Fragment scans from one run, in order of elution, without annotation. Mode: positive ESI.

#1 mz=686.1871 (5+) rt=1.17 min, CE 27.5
239.1494|87
243.1231|60
245.1390|17
265.1651|18
269.1398|22
283.1760|100
284.1783|13
287.1495|68
313.1656|13
327.2020|86
331.1751|61
371.2292|67
375.2021|51
415.2555|53
419.2291|44
459.2812|47
460.2858|14
463.2563|33
503.3134|30
507.2855|22
547.3337|20
551.3111|13

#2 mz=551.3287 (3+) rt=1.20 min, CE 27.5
119.0491|3
131.0700|11
133.0863|100
137.0602|15
155.0699|9
175.0966|5
177.1129|31
181.0861|5
195.1219|4
199.0961|3
221.1386|4
225.1122|5
239.1483|5
269.1398|4
283.1767|5
313.1653|4
327.2012|3
459.2805|3
807.4188|3
938.0488|3
1139.5784|3
1272.1809|3

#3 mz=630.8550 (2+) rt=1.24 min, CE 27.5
87.0443|23
89.0600|100
95.0495|5
111.0444|7
133.0863|53
155.0708|5
177.1128|10
261.1312|5
305.1577|6
349.1844|7
393.2108|7
437.2365|11
481.2634|13
525.2924|7
927.4974|7
979.5321|10
1023.5587|13
1039.5365|6
1040.5342|5
1067.5842|12
1084.5695|6
1111.6101|10

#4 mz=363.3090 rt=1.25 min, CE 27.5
74.9800|27
90.9772|49
91.9479|85
91.9545|100
158.9648|30
250.1979|30
271.9077|30
323.2303|37

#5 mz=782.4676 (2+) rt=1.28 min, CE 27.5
133.0839|18
169.4247|5
169.5360|5
177.1099|5
1523.8265|18
1524.8263|91
1525.8278|100
1526.8290|19

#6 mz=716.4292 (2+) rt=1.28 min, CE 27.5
111.0443|6
113.0602|4
131.0705|6
133.0863|70
137.0599|4
154.7515|5
154.8628|6
155.0706|5
175.0973|4
177.1126|19
195.1232|4
239.1496|5
283.1749|5
375.2024|3
1391.7491|21
1392.7485|88
1393.7476|100
1394.7432|22

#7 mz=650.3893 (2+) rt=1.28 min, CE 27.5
91.9502|6
95.0497|7
111.0452|7
113.0610|5
131.0718|5
133.0863|80
137.0609|5
140.1875|5
155.0705|8
177.1127|19
195.1248|5
199.0987|5
239.1508|4
243.1257|5
283.1775|5
963.5359|21
964.0382|25
964.5471|9
1259.6677|23
1260.6697|82
1261.6697|100
1262.6682|18

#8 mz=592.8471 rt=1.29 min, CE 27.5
53.9139|15
82.9753|17
89.0602|100
91.9492|51
91.9546|41
96.9223|58
104.0594|17
112.8960|37
117.0671|23
133.0867|49
135.0038|25
150.9771|28
191.0414|46
208.0505|22
220.2012|21
268.2029|19
403.0095|54
418.9839|26
476.9381|34
483.7451|22

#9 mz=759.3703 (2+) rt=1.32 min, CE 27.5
164.4215|7
759.3787|29
1479.7965|100
1480.7971|15

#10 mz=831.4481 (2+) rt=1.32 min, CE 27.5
831.4586|100
1639.9258|3

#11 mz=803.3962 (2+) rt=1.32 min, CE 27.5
174.2055|5
803.4059|37
1567.8481|100
1568.8452|19

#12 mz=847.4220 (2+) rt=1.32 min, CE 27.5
183.9891|5
847.4333|54
1655.9020|100
1656.8851|18

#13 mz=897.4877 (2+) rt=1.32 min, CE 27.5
897.4987|100
1772.0061|2

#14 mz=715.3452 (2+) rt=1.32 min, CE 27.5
154.6373|7
715.3512|23
1391.7450|100
1392.7408|16

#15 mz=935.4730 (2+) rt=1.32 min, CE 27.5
203.5567|5
1832.0084|100
1833.0079|20

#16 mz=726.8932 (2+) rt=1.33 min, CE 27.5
111.0445|12
133.0863|100
177.1125|16
277.1052|14
321.1311|19
365.1584|22
409.1845|25
453.2109|29
497.2372|39
541.2637|38
585.2899|23
629.3160|13
845.4205|10
889.4393|11
1083.5596|15
1127.5844|22
1171.6127|40
1215.6389|45
1216.6444|13
1259.6650|49
1260.6603|11
1303.6913|33

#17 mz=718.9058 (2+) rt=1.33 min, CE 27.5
111.0444|10
133.0863|100
177.1125|19
261.1313|12
305.1573|19
349.1841|21
393.2106|27
437.2368|30
481.2635|34
525.2901|30
569.3167|14
613.3419|10
829.4450|9
873.4673|10
1058.5773|15
1059.0770|17
1067.5850|14
1111.6127|21
1155.6393|35
1199.6647|40
1243.6909|37
1287.7173|27

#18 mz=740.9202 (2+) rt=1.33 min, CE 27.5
111.0444|10
131.0708|9
133.0863|100
177.1128|21
261.1317|12
305.1582|16
349.1840|19
393.2106|24
437.2369|30
481.2629|36
525.2894|30
569.3157|21
613.3396|11
873.4677|10
917.4902|11
1005.5467|9
1111.6066|15
1155.6372|28
1199.6627|31
1243.6885|40
1287.7151|38
1331.7412|25

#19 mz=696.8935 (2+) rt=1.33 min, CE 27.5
111.0446|12
133.0863|100
177.1129|17
217.1053|10
261.1317|15
305.1578|18
349.1844|18
393.2109|22
437.2370|29
481.2635|28
525.2900|25
569.3165|16
829.4459|9
1023.5554|10
1067.5851|19
1111.6110|28
1155.6373|39
1171.6086|10
1172.6224|9
1199.6630|34
1215.6373|9
1243.6918|24

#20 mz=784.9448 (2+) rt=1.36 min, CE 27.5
133.0863|100
177.1125|22
261.1315|12
305.1579|20
349.1840|25
393.2106|35
437.2374|39
481.2633|43
525.2897|43
569.3163|39
613.3428|26
873.4684|12
917.4874|15
961.5255|16
1005.5441|12
1155.6411|16
1199.6664|30
1243.6921|38
1287.7181|50
1331.7416|60
1375.7715|51
1419.7944|35

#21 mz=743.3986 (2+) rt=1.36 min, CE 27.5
133.0859|1
743.4058|100
1463.8237|3
1464.8358|1

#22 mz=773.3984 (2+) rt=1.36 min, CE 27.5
167.5390|5
773.4059|53
1507.8484|100
1508.8518|31

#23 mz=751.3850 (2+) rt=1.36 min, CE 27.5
133.0844|5
162.6469|7
751.3927|45
1463.8231|100
1464.8240|29

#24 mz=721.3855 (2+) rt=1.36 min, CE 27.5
133.0863|1
721.3928|100
1419.7961|3
1420.7808|1

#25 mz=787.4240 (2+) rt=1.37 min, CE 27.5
787.4323|100
1551.8727|2
1552.8674|1

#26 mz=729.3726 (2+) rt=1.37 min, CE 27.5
133.0863|8
157.7554|7
729.3805|41
1419.7966|100
1420.7958|28

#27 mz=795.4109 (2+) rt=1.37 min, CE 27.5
172.4307|5
795.4191|57
1551.8751|100
1552.8754|22

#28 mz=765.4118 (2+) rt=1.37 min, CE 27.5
133.0860|1
191.3514|1
765.4190|100
1507.8508|3
1508.8323|1

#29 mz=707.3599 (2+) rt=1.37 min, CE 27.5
133.0844|7
152.8630|7
707.3663|35
1375.7708|100
1376.7681|25

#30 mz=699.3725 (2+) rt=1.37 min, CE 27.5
133.0861|2
699.3795|100
1375.7721|4

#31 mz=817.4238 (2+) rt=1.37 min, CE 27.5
177.3231|5
817.4334|72
1595.9008|100
1596.8973|24

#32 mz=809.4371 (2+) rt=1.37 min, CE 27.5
809.4457|100
1595.9023|3

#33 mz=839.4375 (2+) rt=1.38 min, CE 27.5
182.2145|5
839.4460|73
1639.9283|100
1640.9152|23

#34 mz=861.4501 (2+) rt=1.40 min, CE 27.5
187.1065|5
861.4592|88
1683.9543|100
1684.9458|29

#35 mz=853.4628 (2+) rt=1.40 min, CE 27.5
133.0862|1
853.4717|100
1683.9523|2
1684.9288|1

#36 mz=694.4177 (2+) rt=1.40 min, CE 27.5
111.0444|7
113.0599|5
117.0912|3
131.0706|7
133.0863|100
137.0602|5
155.0705|9
175.0964|5
177.1127|27
195.1236|7
199.0963|5
221.1398|4
239.1491|7
243.1234|5
283.1749|7
287.1491|4
327.2019|4
331.1750|4
375.2018|3
1348.7262|6
1349.7156|7

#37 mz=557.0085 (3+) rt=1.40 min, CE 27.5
140.7110|46
142.1823|57
144.7440|48
179.4940|58
206.8478|60
301.9922|71
353.0285|70
355.1141|68
558.9340|74
780.9424|90
1036.1774|100

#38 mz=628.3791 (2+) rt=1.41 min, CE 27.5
87.0443|24
89.0599|100
91.9499|8
95.0494|4
99.0445|4
111.0445|9
113.0599|5
131.0707|6
133.0863|73
137.0604|4
155.0709|7
175.0974|4
177.1127|20
195.1236|7
199.0970|5
221.1390|4
239.1498|7
243.1234|4
287.1492|5
415.2531|4
1216.6263|6
1217.6239|6

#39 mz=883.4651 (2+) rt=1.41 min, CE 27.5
191.9985|5
883.4725|90
1727.9805|100
1728.9750|24

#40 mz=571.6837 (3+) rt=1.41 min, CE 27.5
131.1924|32
133.0860|100
228.8983|45
294.8342|45
337.0619|53
396.9927|62
1585.7463|75

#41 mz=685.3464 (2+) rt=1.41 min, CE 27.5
111.0447|3
133.0864|30
147.9734|5
177.1127|8
685.3542|34
1331.7440|100
1332.7477|19

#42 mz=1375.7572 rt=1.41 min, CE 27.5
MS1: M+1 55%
111.9679|1
152.8653|5
154.0477|1
257.0136|1
310.6673|1
330.1545|1
795.6118|1
951.2792|1
1318.8457|1
1375.7711|100

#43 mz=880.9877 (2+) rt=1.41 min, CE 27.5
133.0862|100
177.1130|20
321.1317|19
365.1584|27
409.1878|22
453.2114|27
497.2390|42
541.2648|40
585.2887|45
629.3198|37
673.3463|26
880.9847|27
933.4690|19
1301.7244|26
1347.7125|23
1391.7480|39
1435.7717|34
1479.7926|53
1523.8246|45
1567.8549|52
1611.8796|37
1723.9719|17

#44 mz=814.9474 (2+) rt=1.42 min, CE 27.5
133.0862|100
177.1120|24
365.1581|26
409.1835|32
453.2102|32
497.2380|40
541.2607|51
585.2898|57
629.3161|44
673.3463|21
977.4991|17
1065.5524|20
1153.6068|15
1171.6228|15
1215.6415|21
1259.6754|34
1303.6938|42
1347.7174|61
1391.7415|81
1392.7378|17
1435.7668|57
1479.8009|45

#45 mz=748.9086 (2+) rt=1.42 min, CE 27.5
133.0863|100
177.1124|22
277.1053|10
321.1331|22
365.1589|19
409.1851|23
453.2093|22
497.2359|30
541.2645|35
585.2916|21
629.3159|16
845.4101|10
933.4600|11
977.4927|15
1127.5712|15
1171.6149|29
1215.6331|33
1259.6637|44
1260.6426|12
1303.6930|42
1304.6724|12
1347.7212|35

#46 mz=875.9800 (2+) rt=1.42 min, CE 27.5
133.0860|1
177.1122|1
199.1340|1
511.8576|1
604.6540|1
666.9425|1
875.9865|100
1271.7953|1
1727.9711|2
1728.9705|2

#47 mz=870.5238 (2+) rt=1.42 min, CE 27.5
131.0703|9
133.0863|100
137.0598|7
155.0701|9
157.0860|3
175.0968|6
177.1127|30
188.9937|4
189.1046|5
199.0963|4
239.1495|4
243.1223|4
283.1758|3
327.2018|7
331.1749|5
371.2282|6
1216.1995|3
1699.9302|14
1700.9320|73
1701.9292|86
1702.9231|17

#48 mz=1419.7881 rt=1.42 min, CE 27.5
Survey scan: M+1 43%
165.9393|1
176.8710|1
265.1775|2
510.1154|2
564.3288|2
1029.0519|1
1419.7948|100

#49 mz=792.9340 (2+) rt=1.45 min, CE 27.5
133.0863|100
177.1118|23
321.1303|22
365.1586|30
409.1849|31
453.2116|26
497.2368|38
541.2648|55
585.2908|48
629.3201|32
889.4476|13
933.4663|15
1021.5196|19
1171.6028|16
1215.6206|36
1259.6539|43
1303.6901|72
1304.6864|13
1347.7155|76
1348.7197|13
1391.7349|70
1435.7711|50

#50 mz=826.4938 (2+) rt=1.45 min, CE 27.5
117.0914|3
131.0703|7
133.0863|100
137.0600|6
155.0707|7
157.0864|4
175.0971|5
177.1125|30
195.1232|4
221.1395|5
239.1502|5
243.1244|5
283.1772|6
287.1494|4
327.2035|7
371.2310|5
375.2027|4
419.2292|4
1611.8843|4
1612.8806|29
1613.8816|34
1614.8845|5

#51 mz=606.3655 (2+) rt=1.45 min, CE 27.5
84.8473|7
85.6070|7
87.0444|25
89.0600|100
91.9489|13
91.9540|12
111.0445|8
112.3147|7
113.0605|8
133.0864|67
144.8901|8
146.1454|7
155.0710|7
165.0242|7
177.1128|16
199.0966|7
267.7302|8
277.7815|7
298.5452|8
311.2101|7
327.2050|8
394.7496|7

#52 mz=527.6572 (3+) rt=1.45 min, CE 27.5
123.1470|35
123.4272|36
262.4283|58
291.0651|100
717.4495|77
1484.3311|88
1513.7024|74

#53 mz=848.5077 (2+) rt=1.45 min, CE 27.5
131.0703|8
133.0863|100
134.0895|6
137.0599|6
155.0706|9
157.0864|3
175.0972|7
177.1125|29
221.1388|4
239.1492|5
243.1238|4
283.1768|6
287.1488|4
327.2032|7
371.2287|4
419.2286|4
457.3184|4
463.2504|4
1349.7570|4
1656.8871|8
1657.9082|23
1658.9177|19

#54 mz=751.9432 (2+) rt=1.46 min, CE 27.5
111.0444|9
113.0598|7
117.0914|3
131.0705|9
133.0863|100
134.0898|5
137.0601|5
155.0714|6
175.0974|5
177.1126|25
199.0968|5
209.1176|11
239.1498|4
243.1240|3
283.1752|8
327.2018|4
1463.8154|6
1464.8285|26
1465.8314|27
1466.7885|5

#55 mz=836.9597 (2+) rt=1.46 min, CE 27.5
133.0864|100
177.1130|18
321.1313|16
365.1581|22
409.1828|22
453.2112|25
497.2383|40
541.2649|47
585.2900|45
629.3190|30
673.3427|21
977.4908|20
1021.5225|23
1241.6520|19
1259.6641|22
1303.6927|30
1347.7090|44
1348.7203|22
1391.7462|55
1435.7645|59
1479.7993|45
1523.8059|19

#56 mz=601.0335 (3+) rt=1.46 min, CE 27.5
133.0864|100
133.0945|13
141.3846|15
177.1126|45
184.0738|17
288.0564|19
299.1396|61
369.0029|26
734.5508|28
1205.2821|31
1579.4899|34

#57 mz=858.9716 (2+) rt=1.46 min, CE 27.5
133.0861|100
177.1123|22
199.1330|22
409.1878|17
453.2112|18
497.2379|36
541.2635|28
542.2667|15
585.2896|19
629.3184|26
817.0046|14
960.2072|17
1391.7391|27
1392.7668|28
1431.8890|16
1435.7650|25
1436.7817|18
1479.8195|19
1480.7994|32
1523.8208|24
1524.8307|25
1529.3844|17

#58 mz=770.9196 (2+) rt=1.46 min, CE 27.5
131.0704|11
133.0863|100
155.0710|9
177.1126|21
321.1329|19
365.1603|11
409.1826|20
453.2105|17
497.2354|27
541.2604|26
585.2865|13
629.3093|15
727.0152|9
895.6655|9
977.4967|10
1171.6104|12
1215.6152|23
1259.6573|33
1303.6858|39
1347.7145|39
1391.7452|30
1421.2283|9

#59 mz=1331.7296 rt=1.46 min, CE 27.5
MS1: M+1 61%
91.9528|23
126.1454|4
143.9805|4
147.9717|6
220.8790|4
440.9640|5
778.5882|4
1067.2932|4
1331.7454|100

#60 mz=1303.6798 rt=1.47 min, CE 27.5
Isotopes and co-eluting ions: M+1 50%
91.9476|3
91.9530|9
144.8447|4
144.8554|7
281.7300|3
1303.6895|100

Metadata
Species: Mus musculus
Instrument: Thermo Q Exactive Orbitrap
Medium: control diet
Treatment: vehicle
Material: blood plasma
Sample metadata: sample source: Plasma; diet: ctrl; chromatography: Reversed phase; Thermo Acclaim C30 (150 x 2.1mm,3um)
Dataset: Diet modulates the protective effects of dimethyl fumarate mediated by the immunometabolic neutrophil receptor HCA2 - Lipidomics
